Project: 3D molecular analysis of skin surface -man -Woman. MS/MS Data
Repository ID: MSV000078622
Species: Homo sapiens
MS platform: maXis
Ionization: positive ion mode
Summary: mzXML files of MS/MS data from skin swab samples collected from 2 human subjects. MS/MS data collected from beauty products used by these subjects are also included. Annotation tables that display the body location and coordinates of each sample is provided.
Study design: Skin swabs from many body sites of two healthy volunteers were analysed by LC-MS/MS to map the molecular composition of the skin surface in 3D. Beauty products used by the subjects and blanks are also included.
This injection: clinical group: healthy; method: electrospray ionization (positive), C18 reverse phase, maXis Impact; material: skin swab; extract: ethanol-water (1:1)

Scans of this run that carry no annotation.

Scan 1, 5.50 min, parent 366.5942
133.0988: 0.562
166.1327: 1.000
198.9055: 0.438
261.1184: 0.609
263.1638: 0.547
266.1835: 0.422
271.2448: 0.531
308.9833: 0.922
314.1100: 0.188
317.7380: 0.562
321.2014: 0.453
322.2112: 0.453
365.0622: 0.562

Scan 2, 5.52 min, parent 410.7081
95.0813: 0.666
155.9968: 1.000
160.9403: 0.666
163.9576: 0.851
167.1830: 0.722
193.0238: 0.981
196.9993: 0.741
235.1664: 0.778
236.1222: 0.741
238.2117: 0.703
266.0990: 0.648
288.1277: 0.630
295.1910: 0.593
309.2525: 0.666
313.0107: 0.851
318.9696: 0.815
338.3324: 0.796
339.3383: 0.833
341.2283: 0.833
347.9792: 0.703
349.2049: 0.648
350.9171: 0.648
350.9842: 0.851
353.1044: 0.833
367.3691: 0.648
370.2116: 0.741
377.3174: 1.000
384.1824: 0.630
393.1285: 0.630
394.3127: 0.870
404.4428: 0.666
408.2578: 0.778

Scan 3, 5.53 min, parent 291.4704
77.9089: 0.204
116.1007: 0.473
118.0747: 0.118
135.9669: 0.355
142.1244: 0.452
151.1085: 0.462
155.0838: 0.462
158.1213: 0.409
160.1303: 1.000
162.1413: 0.484
173.0993: 0.645
189.0369: 0.312
193.0846: 0.495
200.9505: 0.376
203.1477: 0.570
206.9794: 0.365
237.0464: 0.430
249.1519: 0.495
272.1497: 0.452
273.2132: 0.312
274.2197: 0.355
275.2104: 0.409
289.2117: 0.903

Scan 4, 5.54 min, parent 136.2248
116.1114: 0.980
120.1155: 0.816
121.0847: 1.000
133.0919: 0.326
134.0852: 0.836

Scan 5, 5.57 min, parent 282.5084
137.1409: 0.491
149.0612: 0.818
149.1292: 0.546
219.1307: 0.709
225.1139: 1.000
240.0822: 0.309
249.0357: 0.782
249.1802: 0.546
259.0105: 0.764
266.0957: 0.709
266.2807: 0.564
278.7814: 0.091
280.1566: 0.691

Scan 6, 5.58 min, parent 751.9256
135.1146: 0.173
183.1345: 0.153
220.2689: 0.122
284.9621: 0.125
305.1345: 0.177
325.1532: 0.129
331.1463: 0.153
337.1020: 0.392
337.1403: 0.192
338.1081: 0.286
367.2471: 0.153
391.1351: 0.153
393.3849: 0.153
412.4721: 0.137
422.7086: 0.165
426.2541: 0.169
435.2676: 0.184
437.1912: 1.000
438.2033: 0.220
438.2653: 0.184
439.2079: 0.125
440.1761: 0.141
444.9502: 0.290
471.3185: 0.149
519.3495: 0.224
526.2318: 0.129
527.4053: 0.137
572.0350: 0.196
579.3621: 0.153
583.1561: 0.243
592.0002: 0.149
649.0204: 0.153
672.4097: 0.125
683.9005: 0.137
749.3360: 0.141
749.4076: 0.137

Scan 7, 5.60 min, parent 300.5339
133.0689: 0.075
147.0786: 0.046
176.1620: 0.065
190.0201: 0.054
195.1468: 0.119
200.9420: 0.056
211.2008: 0.092
227.0613: 0.075
228.9869: 0.084
235.1267: 0.073
239.2414: 0.075
252.2677: 0.094
253.2774: 0.184
255.1286: 0.050
255.2462: 0.088
257.2429: 0.079
264.2631: 0.079
273.0826: 0.090
282.2283: 0.086
282.2765: 1.000
282.7332: 0.063
283.2824: 0.201
283.3061: 0.084
285.0158: 0.063
298.2100: 0.075

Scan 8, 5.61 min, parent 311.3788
78.0969: 0.348
107.9140: 0.167
142.9402: 1.000
149.0573: 0.297
163.0698: 0.239
179.0546: 0.232
180.9336: 0.254
183.1319: 0.319
190.0805: 0.254
206.7562: 0.261
206.9909: 0.348
221.9670: 0.275
233.2180: 0.203
245.1892: 0.196
250.1893: 0.203
255.1096: 0.341
279.1487: 0.210
280.2433: 0.268
295.1228: 0.210
306.3103: 0.391
309.1966: 0.239
309.7391: 0.072

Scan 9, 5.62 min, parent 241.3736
141.0899: 0.909
197.1055: 1.000
204.1812: 0.564
209.1641: 0.291
211.1055: 0.091
226.1449: 0.946
239.1246: 0.454

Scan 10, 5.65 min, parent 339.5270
109.1056: 0.256
169.9131: 0.244
175.1496: 0.268
221.0019: 0.275
245.1082: 0.165
246.0154: 0.268
299.1729: 0.220
300.1716: 0.262
301.1306: 0.256
305.1103: 0.195
317.0540: 0.305
317.1744: 0.232
319.1901: 0.220
323.1218: 0.244
337.1027: 1.000
337.1505: 0.220

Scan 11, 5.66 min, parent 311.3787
74.9783: 0.135
91.8771: 0.127
109.0994: 0.174
134.1061: 0.170
134.9968: 0.170
137.0921: 0.127
137.8432: 0.185
142.8973: 0.170
142.9399: 1.000
144.9324: 0.174
149.0638: 0.166
152.9065: 0.174
158.9854: 0.135
167.0983: 0.166
187.0266: 0.147
193.1263: 0.212
195.0692: 0.166
212.1287: 0.166
227.0592: 0.124
227.0789: 0.135
254.1828: 0.178
265.7294: 0.197
268.1184: 0.143
268.2715: 0.154
273.1880: 0.166
291.1786: 0.131
293.2020: 0.154
295.1845: 0.143
295.2255: 0.297
296.2896: 0.143
309.1983: 0.166

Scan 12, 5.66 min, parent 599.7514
85.0727: 0.295
100.0884: 0.295
142.9366: 0.495
149.0930: 0.526
153.8896: 0.347
163.1436: 0.505
167.0726: 0.421
177.0928: 0.569
245.1333: 0.484
281.2535: 0.379
285.1975: 0.326
311.1252: 0.726
312.1296: 1.000
314.1243: 0.463
337.2690: 0.516
355.1826: 0.305
369.2289: 0.505
402.3335: 0.253
415.2692: 0.400
423.2123: 0.326
445.2906: 0.495
447.2744: 0.442
463.2599: 0.389
479.2038: 0.274
529.9766: 0.326
533.9135: 0.305
539.8323: 0.242
542.2756: 0.421
557.2957: 0.326
559.2747: 0.495
561.1016: 0.274
582.1914: 0.358
583.1470: 0.305
585.2962: 0.337
591.3234: 0.305
596.4382: 0.474

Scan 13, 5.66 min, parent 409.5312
140.9176: 0.345
153.0911: 0.529
155.0443: 0.552
213.0685: 0.494
217.1124: 0.494
219.9386: 0.552
220.8571: 0.161
227.1874: 0.517
259.8471: 0.207
267.2721: 0.460
280.9400: 0.368
290.1611: 0.310
311.1273: 0.460
319.0801: 0.310
321.2087: 0.494
323.1155: 0.299
327.1044: 0.471
363.7067: 0.621
367.3314: 0.643
387.2617: 0.494
405.3760: 0.333
407.2459: 1.000

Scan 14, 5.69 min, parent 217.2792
100.0564: 0.646
132.0725: 0.092
133.9309: 0.708
159.9904: 0.816
164.9781: 0.784
166.1941: 0.723
174.9916: 0.354
177.0979: 1.000

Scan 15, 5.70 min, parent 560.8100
124.9467: 0.790
153.8376: 0.719
156.9424: 0.562
157.0845: 0.649
190.0420: 0.825
203.8685: 0.456
226.1807: 0.579
269.1288: 0.702
281.2432: 0.702
300.1473: 0.544
300.8474: 0.579
319.1915: 0.860
330.1298: 0.509
341.0445: 0.667
358.9867: 0.684
367.9222: 1.000
385.1071: 0.614
420.2947: 0.491
424.0389: 1.000
425.8270: 0.509
450.6884: 0.509
473.2641: 0.702
473.8355: 0.790
477.2585: 0.631
513.3686: 0.649
514.0585: 0.684
517.0941: 0.421
518.2891: 0.491
521.6415: 0.597
525.2783: 0.491
541.3210: 0.526
542.3491: 0.614
556.2248: 0.947
558.3099: 0.526
558.3899: 0.614
559.1846: 0.895

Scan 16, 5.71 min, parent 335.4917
104.9522: 0.727
107.9613: 0.855
133.0916: 0.837
156.9446: 0.509
194.0974: 0.673
248.1256: 0.473
249.1420: 0.273
258.2741: 0.236
262.9986: 0.891
273.1050: 0.654
277.0314: 0.800
283.1141: 0.564
290.8926: 0.564
292.9695: 0.109
293.1704: 0.473
295.1324: 0.582
301.8380: 1.000
313.1474: 0.855
319.2995: 0.872
327.2293: 0.618
331.8302: 0.546
333.2074: 0.636

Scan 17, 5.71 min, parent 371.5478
136.9287: 0.310
204.0613: 0.086
208.1139: 0.517
210.0124: 0.466
227.1362: 0.655
237.1102: 0.707
257.1650: 0.776
282.9903: 0.811
311.1315: 0.811
316.2354: 1.000
317.2020: 0.621
323.7049: 0.586
327.2005: 0.879
329.1395: 0.776
355.2303: 0.811
369.1360: 0.569
369.2966: 0.362
369.3807: 0.811

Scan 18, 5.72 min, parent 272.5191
103.0695: 0.563
105.9389: 0.687
183.0318: 0.500
212.1483: 0.734
218.1037: 0.843
226.0816: 0.719
228.9413: 1.000
254.1789: 0.687
254.2772: 0.640
257.2361: 0.563
270.3112: 0.500

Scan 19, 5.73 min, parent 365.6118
118.9147: 0.672
135.0034: 0.741
193.0788: 0.604
197.0967: 0.845
212.9750: 0.793
215.2398: 0.362
223.1983: 0.879
250.1259: 0.310
257.1021: 0.879
275.9200: 0.776
278.9985: 0.828
281.3061: 0.586
287.9718: 0.293
291.1880: 0.672
305.0471: 0.621
305.2661: 0.759
308.9826: 0.690
309.1715: 0.621
320.2174: 0.621
321.1258: 1.000
323.1468: 0.638
339.1801: 1.000
349.8961: 0.586
358.8843: 0.621
363.1898: 0.517
363.2581: 0.672

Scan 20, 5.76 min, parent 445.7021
108.0957: 0.340
121.0611: 0.698
181.9112: 0.226
184.9505: 0.547
192.1014: 0.603
263.9803: 0.623
266.9591: 0.585
282.1108: 0.792
282.2745: 0.943
304.9498: 0.641
313.2178: 0.207
322.2247: 0.547
335.0379: 0.623
360.8769: 0.453
362.1100: 0.660
367.1511: 0.679
373.2180: 0.773
380.1138: 0.472
385.2431: 0.717
403.1428: 0.679
404.9943: 0.792
405.0304: 0.792
420.2245: 0.358
423.0228: 1.000
430.1477: 0.773
439.2354: 0.849
442.4894: 0.245
443.2765: 0.773

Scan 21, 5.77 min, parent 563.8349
153.0906: 0.764
177.0897: 0.618
195.1131: 0.654
209.1512: 0.545
223.1270: 0.764
250.1038: 0.636
259.1701: 0.654
280.9591: 0.672
297.8969: 0.618
302.8862: 0.545
305.2000: 0.982
339.2021: 0.873
341.8637: 1.000
368.2422: 0.654
376.2064: 0.654
392.1816: 0.691
405.2546: 0.800
416.2374: 0.745
417.4803: 0.727
418.9775: 0.545
435.3000: 0.727
447.2688: 0.636
461.2097: 0.564
487.5257: 0.545
497.3395: 0.564
501.3138: 0.691
515.2761: 0.709
529.3844: 0.927
545.3405: 0.545
548.2806: 0.691
561.1329: 0.545
561.3120: 0.945
561.3423: 0.654
562.1796: 0.636
562.2173: 0.891
562.3154: 0.745

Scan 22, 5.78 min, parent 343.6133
141.8441: 0.161
142.1073: 0.228
156.9515: 0.207
222.8740: 0.197
240.2941: 0.161
255.2329: 0.166
256.0341: 0.088
256.2315: 0.181
265.2808: 0.269
276.2765: 0.233
279.7228: 0.176
282.2793: 1.000
283.2861: 0.326
283.3212: 0.244
285.1794: 0.181
286.1713: 0.114
291.9347: 0.197
295.1899: 0.171
315.1638: 0.181
325.2847: 0.197
326.3050: 0.244
327.1496: 0.197
327.3043: 0.161

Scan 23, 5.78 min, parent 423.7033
126.9713: 0.142
155.0460: 0.142
169.1792: 0.113
182.9777: 0.215
189.9947: 0.066
199.1657: 0.091
206.0723: 0.175
209.7641: 0.142
245.1103: 0.102
256.1455: 0.179
263.1239: 0.230
269.8627: 0.124
281.3022: 0.157
283.1136: 0.168
293.2040: 0.241
307.0930: 0.135
320.2929: 1.000
321.2946: 0.482
357.1558: 0.095
382.9770: 0.047
387.1776: 0.175
391.2870: 0.135
391.7043: 0.106
407.2387: 0.146

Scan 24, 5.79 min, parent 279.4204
145.0153: 0.500
149.0947: 0.484
164.9136: 1.000
185.9390: 0.700
191.0327: 0.517
201.0540: 0.283
214.7872: 0.650
236.0419: 0.217
253.1201: 0.634
259.0383: 0.550
263.2310: 0.617
277.1747: 0.883
277.2130: 0.517

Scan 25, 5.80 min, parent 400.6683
98.9547: 0.373
101.0595: 0.265
107.0865: 0.353
149.0850: 0.314
167.1310: 0.353
168.0375: 0.333
168.0556: 0.206
173.1065: 0.304
200.1693: 0.500
211.0310: 0.382
218.9592: 0.304
227.0725: 0.422
236.0083: 0.382
261.0403: 0.284
267.1895: 0.412
271.9748: 0.235
275.0280: 0.461
281.2432: 1.000
282.2588: 0.569
283.2844: 0.412
293.7937: 0.226
298.7349: 0.333
316.9535: 0.431
318.9507: 0.226
320.8722: 0.186
337.9313: 0.343
355.1323: 0.324
361.2015: 0.343
382.3000: 0.294
388.1884: 0.382
391.2045: 0.353
392.4253: 0.363
399.1536: 0.176

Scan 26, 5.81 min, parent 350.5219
139.1114: 0.369
140.0375: 1.000
143.0861: 0.315
172.0585: 0.231
191.0025: 0.285
206.1523: 0.354
245.1104: 0.369
261.2235: 0.362
266.1500: 0.392
277.2198: 0.231
313.2385: 0.315
331.1488: 0.161
348.8283: 0.108

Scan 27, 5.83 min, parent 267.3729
97.9657: 0.707
139.0041: 0.439
165.0951: 0.829
233.2231: 0.976
249.1792: 0.951
265.1220: 1.000
265.2127: 0.610

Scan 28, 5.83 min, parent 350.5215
140.0376: 1.000
141.0374: 0.348
143.1146: 0.120
161.1416: 0.209
185.0016: 0.177
221.1725: 0.240
252.0420: 0.165
257.9348: 0.253
263.1627: 0.114
268.2669: 0.196
295.2198: 0.323
311.1223: 0.260
311.1469: 0.329
348.2451: 0.209

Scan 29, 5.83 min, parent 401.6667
127.1103: 0.738
131.0179: 0.574
149.0971: 0.836
166.1089: 0.656
219.2035: 0.115
221.1370: 0.820
268.0389: 0.557
281.2418: 0.607
282.2742: 1.000
282.7054: 0.361
282.8626: 0.164
282.9563: 0.213
283.2844: 0.721
287.1582: 0.557
288.0455: 0.344
300.6876: 0.852
309.2058: 0.803
315.9024: 0.213
337.1454: 0.738
341.9955: 0.754
343.9851: 0.590
361.1069: 0.639
361.1636: 0.803
369.1545: 0.557
371.1333: 0.688
385.1448: 0.557
397.3748: 0.295
399.2569: 0.557

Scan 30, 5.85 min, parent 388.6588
105.0682: 0.182
123.0764: 0.245
123.9386: 0.193
140.9169: 0.250
161.0128: 0.172
167.0306: 0.203
169.0861: 0.203
177.8101: 0.146
186.0203: 0.214
207.0243: 0.193
207.9384: 0.245
209.0473: 0.214
214.9913: 0.172
218.1326: 0.198
237.1005: 0.260
243.0062: 0.146
247.2172: 0.224
269.2475: 1.000
283.0868: 0.156
293.1869: 0.156
314.9166: 0.260
334.3566: 0.146
345.2074: 0.177
348.1893: 0.224
373.2787: 0.234
373.3056: 0.208
380.2138: 0.271
384.4149: 0.286
385.6602: 0.182
386.3202: 0.172
386.3460: 0.271
